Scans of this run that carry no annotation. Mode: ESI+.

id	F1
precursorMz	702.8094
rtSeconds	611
702.810;999
699.723;298
699.973;224
699.476;187
700.223;120
447.295;111
505.339;105
117.095;103
432.274;95
175.137;88
563.376;86
679.459;81
490.315;81
700.475;78
389.254;77
621.415;72
461.295;69
133.090;69
409.270;67
403.254;60
151.089;60
313.202;59
//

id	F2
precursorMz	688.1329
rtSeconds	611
688.135;999
117.095;90
447.297;86
468.301;82
389.252;74
679.461;73
621.421;72
505.338;71
563.377;69
497.323;68
439.282;63
175.138;63
391.234;59
410.260;58
381.239;56
681.441;55
467.310;54
380.249;53
438.291;50
623.402;47
99.085;47
409.269;46
//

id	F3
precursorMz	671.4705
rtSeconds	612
668.451;999
447.296;752
668.786;645
117.095;591
668.120;541
175.135;513
621.418;494
389.253;438
563.377;433
505.334;418
463.290;399
99.084;350
405.249;347
669.436;339
669.116;328
115.080;323
446.285;313
87.048;313
579.371;310
475.307;290
233.179;281
669.940;277
//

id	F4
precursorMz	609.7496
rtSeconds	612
609.749;999
447.295;82
505.336;65
389.254;61
563.377;56
467.311;51
438.290;43
117.095;41
409.269;37
380.248;32
496.332;32
175.136;30
186.127;30
448.297;25
525.354;25
313.201;25
331.211;23
351.228;23
233.177;23
371.242;21
496.832;21
564.378;21
//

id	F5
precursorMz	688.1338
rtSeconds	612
688.133;999
447.295;121
389.252;101
117.096;94
563.376;84
679.457;83
505.336;79
468.302;74
681.441;72
175.136;72
439.279;72
410.260;71
621.420;66
497.321;64
438.289;64
526.342;61
467.309;57
409.268;54
391.229;51
381.239;49
99.085;45
623.397;45
//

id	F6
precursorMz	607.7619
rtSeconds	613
447.293;999
505.335;844
389.252;773
563.376;690
438.290;483
117.095;413
409.270;403
380.249;360
467.312;335
496.333;328
313.201;301
175.136;292
604.411;290
371.241;283
605.077;265
604.743;240
351.228;238
564.381;238
448.297;238
186.127;221
438.791;219
525.356;219
//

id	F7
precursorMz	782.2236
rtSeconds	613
780.522;999
780.188;713
438.290;349
496.332;336
467.311;307
679.461;306
447.293;301
737.503;300
117.095;296
525.352;284
175.136;257
563.377;254
505.335;252
409.269;251
554.373;248
621.418;242
389.253;238
186.128;189
496.832;188
380.248;172
467.815;159
583.394;159
//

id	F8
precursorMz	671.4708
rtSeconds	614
447.295;999
117.095;995
505.335;960
389.254;945
175.137;893
621.417;674
563.378;639
637.414;609
405.247;601
668.451;596
579.371;555
504.328;544
475.308;492
521.332;486
463.288;477
669.435;477
115.079;476
417.268;430
533.352;430
438.292;418
380.249;411
409.267;411
//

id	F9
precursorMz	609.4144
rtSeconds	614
609.414;999
447.294;81
563.377;68
389.254;66
505.336;61
438.291;37
467.310;35
117.096;35
496.334;34
409.271;31
175.137;29
331.211;29
313.201;27
380.248;22
506.340;22
351.226;22
409.771;20
448.297;20
371.241;18
342.222;18
429.283;16
467.814;16
//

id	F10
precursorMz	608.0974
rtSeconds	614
447.294;999
505.336;960
389.253;837
563.380;625
438.290;611
409.267;504
467.311;436
117.095;406
380.248;404
175.137;376
331.211;363
313.200;358
351.227;334
438.789;314
564.384;289
496.332;279
506.338;268
371.241;252
525.351;231
233.177;220
186.127;214
467.811;208
//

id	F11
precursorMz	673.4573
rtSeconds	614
673.458;999
447.294;113
389.253;94
117.095;91
505.337;89
563.378;78
475.308;75
380.249;67
175.137;67
417.269;66
409.268;65
621.419;63
446.288;59
504.329;58
405.246;55
637.415;54
388.245;47
438.293;46
463.292;43
562.372;43
467.309;42
521.328;41
//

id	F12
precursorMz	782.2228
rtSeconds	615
780.523;999
780.190;827
467.312;412
438.290;405
496.331;375
447.294;358
679.460;358
409.269;355
525.353;353
117.094;350
737.503;343
621.419;328
563.378;323
505.335;317
175.136;289
554.374;286
389.253;263
380.249;233
233.178;216
583.394;209
467.813;195
496.833;192
//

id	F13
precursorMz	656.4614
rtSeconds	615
653.441;999
653.778;979
447.294;865
117.096;785
621.419;705
505.338;676
389.254;670
175.138;618
563.376;604
419.263;574
654.111;555
424.276;537
477.306;518
453.298;515
651.431;503
535.347;463
380.251;460
593.391;422
361.221;369
395.255;366
482.316;357
438.290;335
//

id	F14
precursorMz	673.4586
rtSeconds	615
673.459;999
447.296;112
389.253;82
621.420;74
505.337;72
475.310;69
446.289;67
563.379;63
409.271;63
117.096;59
504.331;58
438.292;57
405.248;52
380.247;52
175.136;51
463.292;50
533.352;49
388.248;48
417.268;47
637.414;42
331.213;41
496.331;40
//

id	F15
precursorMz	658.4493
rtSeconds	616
658.449;999
447.295;75
389.254;63
621.418;58
453.295;54
117.096;52
563.377;50
419.264;49
505.337;48
477.306;45
651.429;42
424.274;41
467.312;41
409.270;40
395.255;36
593.389;36
482.316;33
535.345;33
511.342;32
361.222;32
380.251;32
438.290;30
//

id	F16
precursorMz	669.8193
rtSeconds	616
505.337;999
389.254;845
117.095;842
447.295;810
563.378;697
667.780;695
667.446;650
621.421;649
417.268;617
446.290;545
668.118;525
405.247;515
463.289;479
637.415;441
175.137;434
475.309;426
313.203;419
504.332;414
579.378;412
380.250;395
467.311;395
438.290;387
//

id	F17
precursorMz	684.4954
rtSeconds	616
682.457;999
682.118;713
658.449;562
682.792;542
447.295;486
117.096;441
658.783;394
389.254;379
679.458;340
505.339;331
175.137;322
621.420;307
563.379;290
439.283;288
681.451;267
658.117;258
410.260;257
497.323;224
438.288;212
449.277;204
659.115;201
468.300;198
//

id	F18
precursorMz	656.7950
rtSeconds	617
447.294;999
505.336;781
621.417;674
117.095;653
389.253;641
419.264;619
563.377;605
477.306;594
651.429;582
175.137;513
453.298;420
424.276;408
535.347;402
233.178;398
593.389;393
395.255;390
653.775;379
409.268;379
361.222;364
653.440;364
438.290;357
157.125;335
//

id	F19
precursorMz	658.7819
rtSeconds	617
658.782;999
447.294;104
389.253;88
621.418;79
117.095;78
505.336;77
651.429;72
563.380;71
419.265;68
453.295;68
380.248;66
482.317;65
424.275;61
477.305;56
438.291;55
175.137;51
535.348;50
409.270;49
395.254;48
593.389;47
453.797;46
467.309;45
//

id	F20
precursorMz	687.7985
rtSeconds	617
687.799;999
686.202;96
447.291;80
621.422;77
505.335;74
685.951;73
117.095;69
175.136;67
679.461;62
389.253;60
410.262;57
157.127;56
563.377;54
467.310;54
468.299;51
497.324;50
555.363;47
623.399;47
381.240;46
409.270;43
380.250;42
526.340;40
//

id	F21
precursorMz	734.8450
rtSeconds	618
731.826;999
731.490;848
117.094;760
175.137;714
731.149;669
447.292;593
233.178;565
505.336;557
732.159;556
157.127;533
732.494;476
621.419;469
133.090;460
483.307;459
563.377;453
679.459;409
389.249;396
99.085;393
711.452;337
425.267;327
87.048;326
461.290;308
//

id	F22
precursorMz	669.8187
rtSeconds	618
667.446;999
668.113;778
667.780;701
389.252;662
505.335;629
117.095;614
621.418;572
447.294;558
175.136;498
563.379;459
157.126;410
463.291;378
380.247;358
475.309;352
417.267;345
467.310;338
446.288;334
405.246;333
637.415;326
504.330;323
579.374;299
533.351;298
//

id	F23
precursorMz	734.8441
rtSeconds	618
117.095;999
731.489;921
731.825;789
175.136;674
621.420;639
679.459;603
389.253;566
447.297;561
731.155;549
563.379;540
505.334;483
115.079;421
133.089;420
157.126;418
483.311;412
233.177;397
99.085;395
732.492;353
409.267;345
711.456;344
653.415;340
732.155;321
//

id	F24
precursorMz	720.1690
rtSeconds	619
717.150;999
716.815;683
117.095;598
717.487;539
175.136;457
505.337;373
621.418;344
447.296;310
716.479;288
679.460;286
99.086;285
233.178;278
563.376;277
133.091;256
667.425;254
157.125;243
717.816;243
389.254;240
699.974;233
490.315;231
186.129;218
115.079;208
//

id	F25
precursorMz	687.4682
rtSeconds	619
687.465;999
447.294;131
117.095;126
505.336;115
685.954;110
679.458;101
563.376;97
389.254;87
175.137;83
233.178;79
497.322;71
409.270;67
621.422;66
439.281;65
410.263;63
99.085;62
467.310;62
681.443;61
381.240;60
496.329;53
526.347;51
133.089;50
//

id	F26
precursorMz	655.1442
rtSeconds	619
652.194;999
652.442;845
651.944;613
447.296;556
117.096;458
419.263;455
651.430;441
505.336;413
621.420;382
652.694;368
389.255;362
453.296;341
175.137;333
563.379;326
535.347;323
651.699;305
424.275;293
593.390;293
511.338;291
438.292;280
477.304;267
395.253;263
//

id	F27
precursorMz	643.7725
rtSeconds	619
643.773;999
641.438;164
641.187;163
640.932;138
641.687;96
447.293;66
621.419;61
389.254;60
433.277;54
505.335;53
117.095;52
641.937;49
491.320;49
563.376;47
431.281;45
607.399;39
549.364;38
175.137;38
373.240;37
460.305;37
489.323;35
409.270;33
//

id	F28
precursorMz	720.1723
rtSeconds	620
117.095;999
716.820;874
717.152;706
175.137;665
447.297;601
505.337;592
679.464;578
389.253;578
717.486;566
621.417;474
716.479;449
563.378;440
157.127;400
99.085;385
133.090;383
115.080;370
609.385;353
87.048;345
519.337;344
233.178;333
667.425;333
461.294;330
//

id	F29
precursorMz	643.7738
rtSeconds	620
643.774;999
641.188;123
641.437;109
640.936;97
447.296;64
641.690;60
621.424;58
389.254;53
117.096;46
433.277;46
438.294;43
607.403;42
563.379;42
505.336;41
431.284;40
175.138;39
402.263;39
641.939;38
491.324;37
460.306;37
375.238;37
549.368;35
//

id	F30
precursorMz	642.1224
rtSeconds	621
447.298;999
563.379;804
389.252;798
621.419;770
117.096;754
433.280;732
491.321;726
505.338;721
375.239;610
460.306;592
607.402;564
639.101;519
175.139;515
549.364;505
409.271;486
438.290;480
638.676;480
431.283;475
638.922;466
402.260;432
639.177;371
313.203;361
//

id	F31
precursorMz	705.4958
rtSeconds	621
702.476;999
702.142;749
117.096;590
702.810;513
175.137;475
447.295;378
505.337;339
389.252;322
157.126;317
621.418;290
563.379;280
703.141;276
233.179;275
115.079;259
681.449;246
679.462;238
419.265;228
468.304;225
526.347;223
467.313;222
439.282;216
623.399;214
//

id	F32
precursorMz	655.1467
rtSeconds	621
652.192;999
652.445;754
651.946;695
447.295;562
117.096;494
652.939;481
389.253;463
175.137;443
653.434;440
621.421;409
424.276;401
652.696;386
651.700;379
419.265;367
535.347;349
651.432;349
395.255;349
653.185;341
477.308;335
505.335;335
563.378;334
593.391;312
//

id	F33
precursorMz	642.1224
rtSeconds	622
447.295;999
505.336;913
117.095;811
389.255;765
563.377;747
607.405;739
433.280;737
621.422;736
431.283;692
491.322;618
380.252;561
375.238;558
549.361;545
175.137;526
409.270;504
402.262;493
460.305;491
489.319;489
640.415;458
467.312;432
438.294;395
564.381;391
//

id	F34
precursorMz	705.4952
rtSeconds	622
702.475;999
117.095;980
702.138;889
175.137;701
447.297;636
389.255;533
679.462;531
563.379;526
505.334;500
702.811;490
621.417;482
439.283;453
233.178;442
438.290;399
157.127;394
99.085;391
623.396;390
497.327;365
467.313;365
409.272;364
681.445;362
468.302;354
//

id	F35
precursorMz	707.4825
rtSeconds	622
707.483;999
447.295;97
117.095;77
621.420;70
389.253;68
439.283;64
505.338;63
175.137;63
497.325;60
679.461;60
409.269;58
468.305;57
438.291;57
467.312;56
681.441;56
526.344;55
410.262;54
381.239;53
563.379;50
391.235;49
99.085;44
555.365;42
//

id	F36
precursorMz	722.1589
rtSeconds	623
722.158;999
117.096;95
447.297;91
505.337;82
409.270;76
679.463;76
519.339;73
621.422;70
389.254;67
432.273;65
563.381;65
490.318;64
467.313;64
461.295;63
175.137;59
438.292;58
548.357;51
403.255;50
99.085;49
374.231;48
157.126;48
380.250;47
//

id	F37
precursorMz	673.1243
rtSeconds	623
673.125;999
117.096;127
447.294;108
505.338;100
563.379;94
409.270;92
389.257;89
621.418;84
467.313;73
533.353;69
380.249;66
446.290;64
405.246;62
665.446;53
453.297;52
157.127;51
313.201;51
133.091;50
504.329;50
521.332;49
186.128;48
438.292;48
//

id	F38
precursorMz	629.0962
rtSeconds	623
629.097;999
447.296;98
389.253;83
621.420;78
563.380;77
505.337;74
117.095;51
467.310;51
438.291;50
409.269;44
496.332;43
380.250;40
175.137;34
331.212;34
371.242;29
313.202;27
564.381;26
506.338;26
622.423;25
627.417;23
448.299;23
351.229;23
//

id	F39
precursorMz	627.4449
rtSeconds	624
621.418;999
447.295;966
505.336;945
389.253;861
563.378;762
624.423;671
380.248;599
117.095;591
438.291;565
409.270;554
467.311;477
624.091;433
496.332;427
371.242;427
175.137;411
331.212;331
622.421;330
313.201;327
351.229;323
409.771;317
624.759;314
564.379;305
//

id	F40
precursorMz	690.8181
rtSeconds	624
688.716;999
688.467;957
688.968;818
689.220;535
687.798;470
687.463;348
688.133;345
117.094;315
447.293;313
175.137;237
679.462;225
505.337;224
621.421;209
563.374;205
405.248;187
389.253;177
446.286;167
417.268;158
409.269;154
475.308;147
438.288;146
157.125;143
//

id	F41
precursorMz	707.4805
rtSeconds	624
707.481;999
117.095;82
447.295;75
679.462;71
438.290;69
389.251;68
505.336;67
563.377;61
497.323;60
621.417;60
409.269;59
468.301;59
410.262;58
439.283;57
99.085;53
526.344;52
555.365;52
681.442;50
496.331;48
175.138;46
467.311;44
449.277;43
//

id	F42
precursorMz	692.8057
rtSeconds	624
692.805;999
447.296;99
505.337;84
689.220;78
389.253;74
117.096;73
475.307;72
621.419;65
679.461;63
563.377;63
504.329;60
175.137;59
446.287;59
409.268;56
438.293;55
388.247;54
405.246;52
467.312;52
417.267;52
533.350;47
637.414;44
689.467;43
//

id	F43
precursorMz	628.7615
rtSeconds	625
628.763;999
447.294;106
563.378;80
621.418;78
505.336;78
389.254;76
117.094;54
409.269;54
438.290;49
467.311;47
380.249;40
313.201;36
496.332;36
175.137;33
506.338;27
331.212;27
409.772;25
525.352;25
448.299;25
351.227;25
467.813;24
622.423;24
//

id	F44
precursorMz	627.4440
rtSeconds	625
447.294;999
505.336;859
389.254;810
621.417;787
409.269;639
563.377;626
438.291;608
117.095;450
380.248;421
467.309;421
175.136;380
496.332;339
622.422;327
448.298;318
331.211;286
313.201;269
525.350;263
371.243;247
186.127;240
233.178;234
564.380;227
467.814;224
//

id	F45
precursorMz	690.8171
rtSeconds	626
688.715;999
688.967;866
688.464;844
689.219;529
447.294;452
117.095;430
505.336;424
679.461;304
621.418;301
563.375;297
175.136;292
687.464;289
389.252;289
687.799;275
438.291;250
579.370;243
446.287;239
637.412;235
233.178;205
99.085;202
417.266;199
463.288;199
//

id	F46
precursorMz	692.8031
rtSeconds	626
692.804;999
447.294;88
505.336;72
689.216;70
563.377;69
621.416;68
475.307;64
679.459;64
389.253;62
446.288;62
117.095;59
175.137;56
417.267;54
405.248;51
409.267;51
388.245;49
438.292;49
467.312;48
380.247;43
637.414;41
689.463;41
233.178;40
//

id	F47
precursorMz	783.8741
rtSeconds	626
783.876;999
467.311;167
496.331;148
438.290;144
409.269;141
737.502;119
117.095;108
679.460;108
525.352;108
447.294;106
554.375;96
505.335;95
621.419;93
563.376;86
175.136;85
389.252;84
496.833;79
467.813;79
438.791;78
380.247;77
583.392;76
525.854;67
//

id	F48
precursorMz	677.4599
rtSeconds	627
677.459;999
117.094;62
505.334;60
621.417;58
447.294;55
482.314;52
389.253;51
477.305;49
675.195;49
424.275;49
651.427;49
419.261;48
453.292;46
563.377;45
467.310;44
438.290;44
175.137;43
675.440;43
409.268;40
593.387;39
674.944;38
511.336;38
//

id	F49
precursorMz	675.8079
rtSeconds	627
672.789;999
673.124;975
673.458;730
117.095;685
447.293;593
621.419;573
505.335;567
175.136;559
389.253;466
563.375;454
651.431;424
419.262;413
467.309;411
453.294;402
482.316;370
438.288;367
424.272;360
395.254;346
409.268;324
477.305;305
540.359;300
496.332;299
//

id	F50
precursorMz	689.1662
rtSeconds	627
447.294;999
117.094;986
621.417;918
679.459;861
687.462;854
563.375;854
505.336;805
389.253;786
446.286;784
175.136;781
409.270;734
687.127;727
417.267;674
637.414;656
405.247;654
438.291;654
467.309;637
463.287;624
475.307;610
686.791;593
504.329;556
233.178;501
//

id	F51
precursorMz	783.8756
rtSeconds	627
783.875;999
438.289;156
467.311;145
496.331;141
447.293;112
525.352;108
737.501;108
409.269;106
117.094;102
621.415;99
679.458;97
554.372;90
175.137;89
380.248;88
505.337;87
389.253;79
467.814;75
525.854;73
563.376;65
583.392;65
438.791;64
186.127;59
//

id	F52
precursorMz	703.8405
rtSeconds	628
701.802;999
677.795;864
701.467;834
702.135;819
678.132;818
117.095;659
621.418;590
447.292;542
505.335;530
175.135;484
497.321;459
439.280;452
468.301;447
410.259;439
679.460;439
563.373;434
677.456;423
389.256;401
678.461;375
700.226;348
467.306;339
449.272;336
//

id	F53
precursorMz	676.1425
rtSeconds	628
447.295;999
117.095;890
505.334;847
621.420;827
389.254;796
563.377;736
651.429;714
175.137;677
477.304;647
419.263;608
424.275;599
438.290;593
511.337;561
593.387;551
673.125;539
535.348;534
409.270;528
482.316;506
453.298;475
467.310;454
157.126;423
99.084;422
//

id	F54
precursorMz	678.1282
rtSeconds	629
678.129;999
447.294;91
482.315;81
505.336;81
453.293;79
424.273;71
438.289;69
409.268;68
117.095;67
389.253;67
651.431;62
621.419;62
563.378;61
419.264;60
395.253;55
511.336;55
467.311;53
175.136;52
496.332;50
380.247;47
467.814;44
675.445;43
//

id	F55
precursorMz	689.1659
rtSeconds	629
447.294;999
117.095;920
687.460;855
505.335;805
686.792;779
621.419;753
679.462;732
563.375;723
687.128;693
389.252;650
446.286;641
175.136;626
417.267;606
405.248;595
475.308;591
409.270;539
467.313;492
637.416;492
438.289;469
99.085;446
233.179;432
380.249;425
//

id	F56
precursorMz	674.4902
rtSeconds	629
447.295;999
117.095;876
505.338;818
563.377;791
621.419;669
175.136;665
389.255;613
419.263;597
453.297;594
424.273;562
477.304;551
511.336;538
409.270;536
482.314;533
651.429;514
438.292;506
593.389;504
395.255;482
467.312;476
380.249;447
672.792;438
361.223;388
//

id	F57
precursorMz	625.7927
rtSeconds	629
447.294;999
389.253;805
621.418;765
505.335;743
563.377;736
409.270;572
467.310;555
438.290;549
117.095;461
496.331;454
313.203;360
380.248;348
331.211;281
371.242;273
175.137;269
438.793;269
564.383;255
351.227;248
409.769;248
622.420;237
525.352;230
467.812;194
//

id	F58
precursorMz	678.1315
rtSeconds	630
678.131;999
447.295;102
453.295;74
505.337;71
482.318;70
389.253;69
438.292;68
117.095;68
563.378;67
419.264;65
424.276;65
409.270;64
621.419;62
395.254;58
651.429;57
477.306;53
467.313;52
175.137;51
511.339;47
380.249;46
593.388;46
535.346;46
//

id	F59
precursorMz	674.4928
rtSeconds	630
447.294;999
117.095;950
389.254;880
505.336;842
621.418;774
409.270;762
477.307;715
175.136;709
563.377;705
419.263;695
651.429;691
438.292;684
395.255;651
453.296;635
424.276;628
593.388;615
482.320;548
380.250;533
511.338;523
535.348;494
313.202;492
467.313;486
//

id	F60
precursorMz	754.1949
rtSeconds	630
751.176;999
117.096;985
750.835;961
175.137;945
750.502;723
621.419;675
157.127;616
751.510;588
563.376;579
447.297;533
679.463;531
737.505;455
233.179;450
389.255;447
99.085;446
505.334;442
454.287;439
115.079;383
711.450;374
512.329;368
363.200;350
425.263;330
//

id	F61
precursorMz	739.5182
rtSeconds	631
736.497;999
736.163;659
736.246;437
117.095;397
736.834;345
175.137;316
737.499;310
735.999;256
157.127;234
115.079;232
505.336;225
735.826;220
736.751;219
447.295;210
233.178;188
389.253;181
679.459;180
99.085;178
737.166;171
133.090;166
403.254;145
490.313;144
//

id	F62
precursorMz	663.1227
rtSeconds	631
663.120;999
117.095;78
447.294;75
389.253;62
563.379;58
505.338;51
409.270;50
175.137;50
433.278;50
621.417;49
402.262;49
375.240;46
460.306;45
438.292;43
431.281;43
373.240;42
491.321;41
380.249;40
549.359;37
607.406;37
467.311;35
99.085;32
//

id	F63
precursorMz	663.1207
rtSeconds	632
663.121;999
505.336;74
447.293;73
389.254;63
117.095;61
409.271;58
563.380;55
438.291;54
431.282;54
175.137;50
621.417;50
402.263;48
460.307;47
491.319;45
607.406;45
489.325;44
433.281;43
373.244;41
375.238;39
467.310;39
380.248;37
518.349;36
//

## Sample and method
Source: Mus musculus
Acquired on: impact
Study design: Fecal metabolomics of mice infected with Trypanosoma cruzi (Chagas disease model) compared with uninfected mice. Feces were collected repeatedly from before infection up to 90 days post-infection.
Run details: infection phase: post; health: Chagas disease (infected); treatment: Trypanosoma cruzi infection (CL+Luc); material: feces; extract: 50% methanol; time: day 21 post-infection; latitude and longitude as deposited: 32.84 N, 117.26 W; method: LC-MS C18 positive ESI, maXis Impact
Tags: Chagas, fecal, Trypanosoma cruzi
